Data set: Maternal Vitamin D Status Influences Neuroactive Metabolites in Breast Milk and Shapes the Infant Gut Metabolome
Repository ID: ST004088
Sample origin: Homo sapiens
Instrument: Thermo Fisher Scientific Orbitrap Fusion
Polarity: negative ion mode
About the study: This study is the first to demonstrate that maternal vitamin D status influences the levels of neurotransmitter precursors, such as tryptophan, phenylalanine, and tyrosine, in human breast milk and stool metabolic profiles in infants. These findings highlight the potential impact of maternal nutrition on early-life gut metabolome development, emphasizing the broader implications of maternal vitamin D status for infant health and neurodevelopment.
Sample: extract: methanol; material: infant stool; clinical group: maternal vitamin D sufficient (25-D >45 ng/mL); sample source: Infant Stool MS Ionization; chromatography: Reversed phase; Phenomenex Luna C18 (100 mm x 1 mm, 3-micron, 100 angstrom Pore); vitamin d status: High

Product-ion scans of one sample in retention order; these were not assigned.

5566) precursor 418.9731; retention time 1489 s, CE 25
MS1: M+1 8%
- 168.9894 = 12
- 202.0379 = 4
- 202.0500 = 9
- 202.0788 = 100
- 202.1012 = 11
- 202.1077 = 3
- 202.1140 = 5
- 218.9863 = 12
- 268.9832 = 2
- 418.9742 = 10

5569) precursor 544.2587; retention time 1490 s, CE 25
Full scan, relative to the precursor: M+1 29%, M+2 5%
- 116.0349 = 2
- 202.0788 = 100
- 202.1013 = 9
- 202.1073 = 5
- 202.1135 = 3

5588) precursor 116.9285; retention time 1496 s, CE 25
- 73.0291 = 9
- 99.0084 = 1
- 99.9255 = 50
- 116.9282 = 100

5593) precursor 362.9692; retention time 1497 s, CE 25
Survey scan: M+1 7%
- 118.9924 = 16
- 168.9893 = 57
- 202.0385 = 3
- 202.0788 = 100
- 202.1009 = 11
- 202.1075 = 6
- 202.1135 = 3
- 318.9798 = 53
- 319.9831 = 2

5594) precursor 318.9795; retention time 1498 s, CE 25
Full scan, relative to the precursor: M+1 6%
- 118.9923 = 41
- 168.9893 = 100
- 202.0433 = 2
- 202.0788 = 58
- 202.1010 = 7
- 202.1075 = 3
- 318.9797 = 71

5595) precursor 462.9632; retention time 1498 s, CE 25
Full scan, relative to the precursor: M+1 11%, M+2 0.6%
- 168.9893 = 22
- 202.0122 = 2
- 202.0255 = 2
- 202.0788 = 100
- 202.1010 = 10
- 202.1077 = 5
- 202.8874 = 2
- 218.9863 = 20
- 268.9833 = 4
- 269.2496 = 2
- 418.9741 = 25

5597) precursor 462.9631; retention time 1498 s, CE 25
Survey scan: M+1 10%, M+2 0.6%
- 168.9893 = 8
- 202.0788 = 100
- 202.1011 = 9
- 202.1079 = 6
- 218.9862 = 8
- 418.9742 = 10
- 419.9776 = 3

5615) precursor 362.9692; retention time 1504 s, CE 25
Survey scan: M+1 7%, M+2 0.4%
- 118.9923 = 16
- 168.9893 = 47
- 202.0389 = 2
- 202.0788 = 100
- 202.1010 = 10
- 202.1075 = 5
- 202.1137 = 4
- 202.8874 = 3
- 318.9798 = 47
- 319.9822 = 2

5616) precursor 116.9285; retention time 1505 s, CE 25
- 73.0291 = 7
- 99.9255 = 56
- 116.9282 = 100

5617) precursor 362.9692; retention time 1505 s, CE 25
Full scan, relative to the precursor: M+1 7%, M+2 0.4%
- 118.9923 = 13
- 168.9893 = 38
- 202.0433 = 4
- 202.0788 = 100
- 202.1006 = 9
- 202.1081 = 6
- 202.8902 = 2
- 318.9798 = 38
- 319.9825 = 2

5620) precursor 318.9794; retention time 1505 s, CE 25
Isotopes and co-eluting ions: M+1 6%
- 118.9923 = 42
- 168.9893 = 100
- 202.0386 = 2
- 202.0788 = 77
- 202.1008 = 7
- 202.1075 = 4
- 318.9798 = 80

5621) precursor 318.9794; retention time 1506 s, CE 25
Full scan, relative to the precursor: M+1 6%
- 118.9923 = 35
- 168.9893 = 82
- 169.9929 = 4
- 201.9610 = 2
- 202.0385 = 3
- 202.0788 = 100
- 202.1012 = 12
- 202.1074 = 6
- 202.1135 = 3
- 202.8875 = 4
- 318.9798 = 67

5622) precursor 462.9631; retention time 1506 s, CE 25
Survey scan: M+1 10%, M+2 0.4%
- 168.9894 = 8
- 202.0431 = 4
- 202.0788 = 100
- 202.1012 = 11
- 202.1079 = 4
- 202.8881 = 5
- 218.9862 = 7
- 418.9738 = 8

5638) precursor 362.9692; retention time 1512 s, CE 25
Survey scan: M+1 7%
- 118.9923 = 13
- 168.9893 = 36
- 201.0711 = 2
- 202.0788 = 100
- 202.1012 = 11
- 202.1074 = 6
- 202.1144 = 3
- 202.1195 = 2
- 318.9798 = 28
- 319.9826 = 3

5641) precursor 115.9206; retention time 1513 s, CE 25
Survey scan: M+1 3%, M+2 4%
- 97.9310 = 14
- 99.9255 = 57
- 112.9950 = 4
- 115.9204 = 100

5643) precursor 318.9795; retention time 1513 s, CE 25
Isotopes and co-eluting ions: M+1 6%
- 118.9923 = 38
- 168.9893 = 100
- 169.9928 = 5
- 202.0788 = 85
- 202.1009 = 9
- 202.1075 = 3
- 202.1142 = 5
- 318.9797 = 60

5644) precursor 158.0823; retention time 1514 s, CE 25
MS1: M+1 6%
- 52.8036 = 29
- 52.8124 = 24
- 54.0929 = 27
- 78.3380 = 27
- 95.4727 = 27
- 98.1689 = 24
- 116.0714 = 29
- 158.0822 = 100

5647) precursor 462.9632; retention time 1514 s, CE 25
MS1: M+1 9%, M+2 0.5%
- 168.9893 = 14
- 202.0499 = 8
- 202.0788 = 100
- 202.1011 = 10
- 202.1141 = 3
- 202.8885 = 2
- 218.9864 = 15
- 268.9837 = 3
- 418.9742 = 4

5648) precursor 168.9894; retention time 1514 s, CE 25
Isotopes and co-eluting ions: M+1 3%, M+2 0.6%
- 99.0752 = 3
- 122.8729 = 3
- 122.8783 = 3
- 135.0586 = 3
- 148.0237 = 4
- 150.9371 = 5
- 157.1219 = 3
- 168.9893 = 100

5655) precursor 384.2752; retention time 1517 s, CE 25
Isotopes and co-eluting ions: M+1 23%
- 102.0558 = 2
- 128.0351 = 6
- 202.0788 = 100
- 202.1012 = 12
- 202.1079 = 5
- 255.2329 = 4
- 384.2758 = 7

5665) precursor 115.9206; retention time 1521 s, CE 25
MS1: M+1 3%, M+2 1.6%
- 65.0500 = 4
- 97.9310 = 12
- 99.9255 = 62
- 115.9204 = 100

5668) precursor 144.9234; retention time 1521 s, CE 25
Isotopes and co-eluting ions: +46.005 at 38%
- 58.9646 = 6
- 100.9333 = 100
- 101.0604 = 8

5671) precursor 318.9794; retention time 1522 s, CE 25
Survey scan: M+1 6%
- 118.9923 = 36
- 168.9893 = 100
- 202.0788 = 65
- 202.1010 = 7
- 202.1074 = 3
- 318.9798 = 67

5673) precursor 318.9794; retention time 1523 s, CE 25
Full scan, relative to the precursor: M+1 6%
- 118.9923 = 39
- 168.9893 = 89
- 169.9926 = 5
- 202.0497 = 7
- 202.0788 = 100
- 202.1012 = 11
- 202.1073 = 5
- 202.1147 = 4
- 318.9798 = 71

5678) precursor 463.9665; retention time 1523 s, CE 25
- 78.9587 = 5
- 140.0116 = 9
- 168.9893 = 11
- 196.0381 = 19
- 202.0370 = 3
- 202.0445 = 3
- 202.0499 = 6
- 202.0788 = 100
- 202.1011 = 9
- 202.1074 = 5
- 218.9863 = 8
- 267.2698 = 9

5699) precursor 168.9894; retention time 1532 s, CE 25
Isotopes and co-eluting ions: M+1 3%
- 65.1982 = 3
- 69.3289 = 3
- 72.2993 = 3
- 75.5779 = 3
- 88.6763 = 3
- 92.6139 = 3
- 97.0663 = 3
- 100.6357 = 3
- 100.9408 = 3
- 102.5072 = 3
- 105.3483 = 3
- 106.6952 = 3
- 126.4090 = 3
- 168.9894 = 100

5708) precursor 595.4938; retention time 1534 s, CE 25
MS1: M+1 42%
- 202.0313 = 3
- 202.0788 = 100
- 202.0960 = 14
- 202.1006 = 11
- 202.1074 = 6
- 202.1141 = 4
- 202.8896 = 3
- 297.2436 = 64
- 298.2469 = 6

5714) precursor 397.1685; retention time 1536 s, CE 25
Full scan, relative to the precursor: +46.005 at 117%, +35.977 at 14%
- 202.0445 = 5
- 202.0499 = 8
- 202.0788 = 100
- 202.1012 = 11
- 202.1074 = 4
- 202.8875 = 3
- 397.1698 = 4

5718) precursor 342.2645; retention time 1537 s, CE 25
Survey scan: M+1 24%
- 202.0788 = 100
- 202.1011 = 12
- 202.1080 = 5
- 202.8878 = 3
- 297.2431 = 3
- 312.2549 = 3
- 342.2652 = 4

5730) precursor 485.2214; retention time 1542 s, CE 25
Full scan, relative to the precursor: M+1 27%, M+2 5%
- 202.0321 = 2
- 202.0432 = 5
- 202.0788 = 100
- 202.1011 = 9
- 202.1078 = 6
- 202.8876 = 4

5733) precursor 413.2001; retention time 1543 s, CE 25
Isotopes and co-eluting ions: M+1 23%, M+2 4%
- 202.0434 = 6
- 202.0788 = 100
- 202.1012 = 11
- 202.1073 = 5
- 202.8882 = 3
- 413.2010 = 3

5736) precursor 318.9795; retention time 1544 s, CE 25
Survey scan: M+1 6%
- 118.9923 = 43
- 168.9893 = 100
- 202.0788 = 73
- 202.1012 = 8
- 202.1075 = 4
- 318.9797 = 71

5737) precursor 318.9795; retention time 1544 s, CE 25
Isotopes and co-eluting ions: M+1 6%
- 118.9924 = 38
- 168.9894 = 100
- 169.9928 = 5
- 202.0386 = 2
- 202.0433 = 4
- 202.0501 = 7
- 202.0788 = 97
- 202.1010 = 8
- 202.1074 = 4
- 202.1135 = 2
- 202.8889 = 3
- 318.9796 = 61

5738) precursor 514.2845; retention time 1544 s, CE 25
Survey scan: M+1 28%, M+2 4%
- 202.0501 = 8
- 202.0788 = 100
- 202.1011 = 9
- 202.1077 = 4
- 202.1137 = 4
- 202.8869 = 5
- 514.2864 = 17

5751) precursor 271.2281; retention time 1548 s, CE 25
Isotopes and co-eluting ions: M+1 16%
- 59.0133 = 4
- 202.0788 = 100
- 202.1013 = 10
- 202.1137 = 4
- 271.2281 = 5

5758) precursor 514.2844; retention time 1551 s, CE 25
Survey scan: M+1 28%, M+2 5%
- 202.0446 = 5
- 202.0497 = 7
- 202.0788 = 100
- 202.1010 = 9
- 202.1073 = 5
- 202.8872 = 3
- 514.2865 = 16

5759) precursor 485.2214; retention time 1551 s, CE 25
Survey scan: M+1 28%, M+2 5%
- 202.0499 = 9
- 202.0788 = 100
- 202.1012 = 11
- 202.1144 = 3
- 202.8856 = 3
- 485.2227 = 25

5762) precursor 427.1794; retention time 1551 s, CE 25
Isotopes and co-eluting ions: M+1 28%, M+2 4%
- 202.0788 = 100
- 202.1012 = 10
- 202.1144 = 3
- 202.8878 = 2

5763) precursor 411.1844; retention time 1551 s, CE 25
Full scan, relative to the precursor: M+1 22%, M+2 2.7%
- 96.9598 = 3
- 202.0499 = 8
- 202.0788 = 100
- 202.1012 = 10
- 202.1139 = 3
- 202.8877 = 4
- 411.1853 = 13

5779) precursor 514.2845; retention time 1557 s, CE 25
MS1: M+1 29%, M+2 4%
- 202.0788 = 100
- 202.1012 = 12
- 202.1077 = 5
- 202.1137 = 4
- 514.2855 = 64

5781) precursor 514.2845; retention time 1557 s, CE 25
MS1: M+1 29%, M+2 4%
- 150.9390 = 2
- 202.0382 = 3
- 202.0502 = 8
- 202.0788 = 100
- 202.1012 = 9
- 202.1075 = 4
- 202.1135 = 3
- 514.2847 = 29

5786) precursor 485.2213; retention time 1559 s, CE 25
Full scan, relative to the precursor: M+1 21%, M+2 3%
- 96.9597 = 3
- 202.0433 = 3
- 202.0788 = 100
- 202.1011 = 11
- 202.1077 = 7
- 202.8880 = 3
- 485.2220 = 50

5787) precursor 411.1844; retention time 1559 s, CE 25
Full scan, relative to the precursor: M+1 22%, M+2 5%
- 96.9598 = 9
- 202.0788 = 100
- 202.1011 = 11
- 202.1076 = 6
- 202.1200 = 3
- 411.1849 = 32

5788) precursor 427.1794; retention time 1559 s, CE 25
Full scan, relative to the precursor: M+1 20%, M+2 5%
- 202.0444 = 5
- 202.0500 = 6
- 202.0788 = 100
- 202.1011 = 10
- 202.1075 = 5
- 202.8881 = 3
- 427.1802 = 19

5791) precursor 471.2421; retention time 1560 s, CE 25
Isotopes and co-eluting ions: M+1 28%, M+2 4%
- 96.9599 = 5
- 202.0788 = 5
- 471.2420 = 100

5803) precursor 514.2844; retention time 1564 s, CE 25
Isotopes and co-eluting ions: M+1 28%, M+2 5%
- 202.0433 = 3
- 202.0504 = 6
- 202.0788 = 100
- 202.1010 = 9
- 202.1077 = 4
- 514.2846 = 90

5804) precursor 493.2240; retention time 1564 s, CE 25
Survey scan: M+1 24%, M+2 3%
- 202.0386 = 3
- 202.0433 = 3
- 202.0788 = 100
- 202.1011 = 11
- 202.1074 = 4
- 202.1135 = 3
- 202.8882 = 3
- 493.2256 = 20

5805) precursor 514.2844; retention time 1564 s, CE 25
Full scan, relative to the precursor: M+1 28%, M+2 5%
- 202.0434 = 5
- 202.0788 = 100
- 202.1010 = 10
- 202.1079 = 5
- 202.8854 = 2
- 514.2861 = 24

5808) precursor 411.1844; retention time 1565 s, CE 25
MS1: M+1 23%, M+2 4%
- 96.9599 = 8
- 202.0443 = 5
- 202.0503 = 9
- 202.0788 = 100
- 202.1010 = 10
- 202.1075 = 3
- 202.8864 = 2
- 411.1844 = 45

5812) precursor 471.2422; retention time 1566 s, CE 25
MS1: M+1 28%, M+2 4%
- 96.9599 = 5
- 202.0788 = 8
- 202.1013 = 1
- 471.2420 = 100

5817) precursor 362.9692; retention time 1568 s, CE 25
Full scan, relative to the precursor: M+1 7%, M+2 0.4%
- 118.9924 = 16
- 168.9893 = 59
- 202.0445 = 3
- 202.0499 = 5
- 202.0788 = 100
- 202.0961 = 13
- 202.1005 = 10
- 202.1075 = 5
- 202.1140 = 2
- 202.8881 = 3
- 318.9578 = 2
- 318.9797 = 64
- 319.9836 = 3
